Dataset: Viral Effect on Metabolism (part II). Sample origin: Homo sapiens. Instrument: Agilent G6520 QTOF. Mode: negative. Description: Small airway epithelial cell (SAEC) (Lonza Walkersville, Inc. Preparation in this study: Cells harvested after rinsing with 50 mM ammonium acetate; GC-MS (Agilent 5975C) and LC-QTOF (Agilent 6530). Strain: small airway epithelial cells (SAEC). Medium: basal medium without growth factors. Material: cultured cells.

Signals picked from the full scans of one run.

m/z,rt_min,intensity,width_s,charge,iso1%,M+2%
352.855,1.67,1.4e3,15,-,-,-
354.852,1.67,1.3e3,9,-,-,-
183.009,1.67,1.2e3,14,-,-,-
486.898,1.67,1.2e3,5,-,-,-
223.026,1.69,1.8e3,10,-,-,-
906.584,1.69,1.4e3,12,-,-,-
830.602,1.69,1.3e3,7,-,-,-
236.176,1.69,1.2e3,10,-,-,-
803.585,1.69,1.1e3,4,-,-,-
697.475,1.71,1.4e3,4,-,-,-
633.392,1.72,2.0e3,7,-,-,-
752.540,1.72,1.9e3,23,1,58,-
750.544,1.72,1.7e3,10,-,-,-
409.204,1.72,1.4e3,5,-,-,-
739.468,1.72,1.4e3,7,-,-,-
781.563,1.72,1.3e3,9,-,-,-
809.452,1.72,1.2e3,4,-,-,-
588.337,1.72,1.2e3,6,-,-,-
736.516,1.74,2.9e3,6,1,70,-
767.521,1.74,2.5e3,13,-,-,-
564.343,1.74,2.5e3,9,-,-,-
625.391,1.74,2.5e3,12,-,-,-
773.467,1.74,2.2e3,8,-,-,-
623.370,1.74,2.1e3,4,-,-,-
263.100,1.74,2.1e3,8,-,-,-
590.350,1.74,1.9e3,9,-,-,-
539.312,1.74,1.6e3,10,-,-,-
565.330,1.74,1.6e3,12,-,-,-
795.546,1.74,1.6e3,21,-,-,-
287.100,1.74,1.5e3,69,-,-,-
521.301,1.74,1.2e3,9,-,-,-
826.514,1.74,1.2e3,7,-,-,-
798.494,1.74,1.2e3,8,-,-,-
604.339,1.74,1.1e3,12,-,-,-
463.290,1.76,3.2e3,12,-,-,-
502.252,1.76,3.1e3,8,-,-,-
404.234,1.76,2.7e3,7,-,-,-
738.501,1.76,2.5e3,20,-,-,-
735.533,1.76,2.4e3,19,-,-,-
462.279,1.76,2.2e3,15,-,-,-
616.469,1.76,2.1e3,23,-,-,-
377.190,1.76,2.0e3,11,-,-,-
621.352,1.76,2.0e3,15,-,-,-
490.295,1.76,2.0e3,8,-,-,-
647.371,1.76,1.9e3,5,-,-,-
261.059,1.76,1.8e3,11,-,-,-
457.283,1.76,1.7e3,14,-,-,-
775.434,1.76,1.6e3,8,1,51,-
566.316,1.76,1.6e3,13,-,-,-
563.353,1.76,1.5e3,14,-,-,-
617.469,1.76,1.4e3,9,-,-,-
397.148,1.76,1.4e3,6,-,-,-
733.540,1.76,1.4e3,23,-,-,-
584.346,1.76,1.4e3,19,-,-,-
428.264,1.76,1.4e3,8,-,-,-
369.105,1.76,1.3e3,10,-,-,-
464.285,1.76,1.3e3,8,-,-,-
634.386,1.76,1.3e3,5,-,-,-
589.368,1.76,1.3e3,9,-,-,-
645.445,1.76,1.1e3,19,-,-,-
626.382,1.76,1.1e3,6,-,-,-
485.274,1.76,1.1e3,9,-,-,-
418.252,1.77,3.5e3,11,-,-,-
220.066,1.77,3.2e3,9,-,-,-
391.239,1.77,3.1e3,8,-,-,-
388.134,1.77,2.8e3,7,-,-,-
474.266,1.77,2.7e3,9,-,-,-
661.373,1.77,2.4e3,9,-,-,-
446.267,1.77,2.4e3,7,-,-,-
460.295,1.77,2.4e3,11,-,-,-
556.324,1.77,2.3e3,14,-,-,-
583.350,1.77,2.2e3,19,-,-,-
262.075,1.77,2.1e3,16,-,-,-
617.357,1.77,2.1e3,9,-,-,-
501.276,1.77,2.1e3,12,-,-,-
361.191,1.77,2.0e3,11,-,-,-
491.287,1.77,1.9e3,14,-,-,-
650.410,1.77,1.8e3,10,-,-,-
450.304,1.77,1.8e3,5,-,-,-
497.278,1.77,1.8e3,9,-,-,-
538.325,1.77,1.8e3,12,-,-,-
662.372,1.77,1.8e3,10,-,-,-
234.050,1.77,1.7e3,18,-,-,-
271.025,1.77,1.7e3,14,-,-,-
505.284,1.77,1.5e3,10,-,-,-
554.333,1.77,1.4e3,5,-,-,-
366.144,1.77,1.3e3,7,-,-,-
629.360,1.77,1.2e3,10,-,-,-
306.150,1.77,1.2e3,6,-,-,-
178.046,1.77,1.2e3,8,-,-,-
317.098,1.77,1.1e3,6,-,-,-
677.369,1.77,1.1e3,6,-,-,-
580.353,1.77,1.1e3,6,-,-,-
609.352,1.79,3.8e3,15,1,50,32
174.059,1.79,3.6e3,13,-,-,-
291.103,1.79,3.3e3,9,-,-,-
325.021,1.79,3.2e3,7,-,-,-
274.054,1.79,3.2e3,8,-,-,-
334.145,1.79,3.1e3,8,-,-,-
599.376,1.79,3.0e3,18,-,-,-
304.169,1.79,2.9e3,11,-,-,-
476.319,1.79,2.8e3,8,-,-,-
503.279,1.79,2.8e3,12,-,-,-
529.289,1.79,2.6e3,9,-,-,-
345.090,1.79,2.5e3,7,-,-,-
318.148,1.79,2.4e3,11,-,-,-
531.287,1.79,2.0e3,9,1,54,54
516.287,1.79,1.9e3,6,-,-,-
664.352,1.79,1.9e3,8,-,-,-
689.369,1.79,1.9e3,5,-,-,-
500.266,1.79,1.7e3,8,-,-,-
420.251,1.79,1.7e3,9,-,-,-
603.348,1.79,1.7e3,14,-,-,-
430.250,1.79,1.7e3,14,-,-,-
545.298,1.79,1.6e3,10,-,-,-
544.299,1.79,1.6e3,9,-,-,-
499.280,1.79,1.6e3,6,-,-,-
593.336,1.79,1.4e3,14,-,-,-
565.323,1.79,1.4e3,16,-,-,-
528.282,1.79,1.3e3,8,-,-,-
350.111,1.79,1.2e3,9,-,-,-
469.263,1.79,1.2e3,11,-,-,-
653.370,1.79,1.1e3,8,-,-,-
465.268,1.79,1.1e3,6,-,-,-
405.222,1.79,1.1e3,14,-,-,-
688.389,1.79,1.1e3,6,-,-,-
515.290,1.81,3.3e3,10,-,-,-
517.284,1.81,3.2e3,12,-,-,-
472.253,1.81,3.2e3,7,-,-,-
513.292,1.81,2.7e3,9,-,-,-
514.297,1.81,2.6e3,4,-,-,-
255.026,1.81,2.5e3,12,-,-,-
488.275,1.81,2.5e3,4,-,-,-
365.234,1.81,2.4e3,20,-,-,-
257.046,1.81,2.4e3,11,-,-,-
486.255,1.81,2.3e3,7,-,-,-
347.213,1.81,2.2e3,20,-,-,-
471.269,1.81,2.1e3,10,-,-,-
61.990,1.81,2.0e3,6,-,-,-
543.302,1.81,2.0e3,10,-,-,-
263.105,1.81,2.0e3,11,-,-,-
444.252,1.81,2.0e3,12,-,-,-
530.298,1.81,1.9e3,6,-,-,-
406.249,1.81,1.7e3,18,-,-,-
540.318,1.81,1.6e3,5,-,-,-
548.290,1.81,1.5e3,7,-,-,-
392.240,1.81,1.4e3,15,-,-,-
690.363,1.81,1.3e3,5,-,-,-
498.267,1.81,1.2e3,8,-,-,-
679.377,1.81,1.2e3,8,-,-,-
567.302,1.81,1.2e3,6,-,-,-
635.361,1.82,3.8e3,12,1,44,-
204.914,1.82,2.2e3,13,-,-,-
261.128,1.82,1.8e3,17,-,-,-
237.091,1.82,1.5e3,14,-,-,-
436.271,1.82,1.2e3,7,-,-,-
188.940,1.84,3.1e3,12,-,-,-
138.941,1.84,2.6e3,13,-,-,-
176.983,1.84,2.2e3,16,-,-,-
365.227,1.84,2.2e3,9,-,-,-
494.297,1.84,2.2e3,13,-,-,-
194.941,1.84,1.8e3,17,-,-,-
134.973,1.84,1.3e3,11,-,-,-
698.549,1.86,2.9e3,19,-,-,-
734.531,1.86,2.9e3,12,-,-,-
736.522,1.86,2.9e3,18,1,58,-
420.256,1.86,1.4e3,10,-,-,-
570.467,1.86,1.3e3,4,-,-,-
318.260,1.87,1.2e3,11,-,-,-
697.293,1.89,1.9e3,10,-,-,-
460.312,1.89,1.6e3,11,-,-,-
364.237,1.89,1.3e3,19,-,-,-
435.283,1.91,3.6e3,22,-,-,-
476.335,1.91,2.8e3,12,-,-,-
584.877,1.91,2.1e3,19,-,-,-
96.970,1.91,1.4e3,16,-,-,-
795.555,1.91,1.4e3,14,-,-,-
407.053,1.91,1.2e3,17,-,-,-
782.548,1.91,1.1e3,18,-,-,-
509.475,1.91,1.1e3,8,-,-,-
534.488,1.92,3.5e3,19,-,-,-
582.883,1.92,2.5e3,18,-,-,-
822.577,1.92,2.0e3,25,-,-,-
508.472,1.92,2.0e3,17,-,-,-
830.607,1.92,1.9e3,24,-,-,-
477.341,1.92,1.7e3,8,-,-,-
419.266,1.92,1.5e3,8,-,-,-
517.294,1.92,1.3e3,9,-,-,-
253.074,1.92,1.2e3,6,-,-,-
580.358,1.92,1.1e3,16,-,-,-
502.344,1.92,1.1e3,8,-,-,-
445.289,1.94,2.5e3,13,-,-,-
759.565,1.94,2.2e3,22,-,-,-
750.553,1.94,2.2e3,14,1,52,-
387.308,1.94,1.9e3,8,-,-,-
240.061,1.94,1.8e3,12,-,-,-
843.591,1.94,1.7e3,12,-,-,-
524.869,1.94,1.3e3,17,-,-,-
439.079,1.94,1.3e3,4,-,-,-
225.084,1.94,1.2e3,9,-,-,-
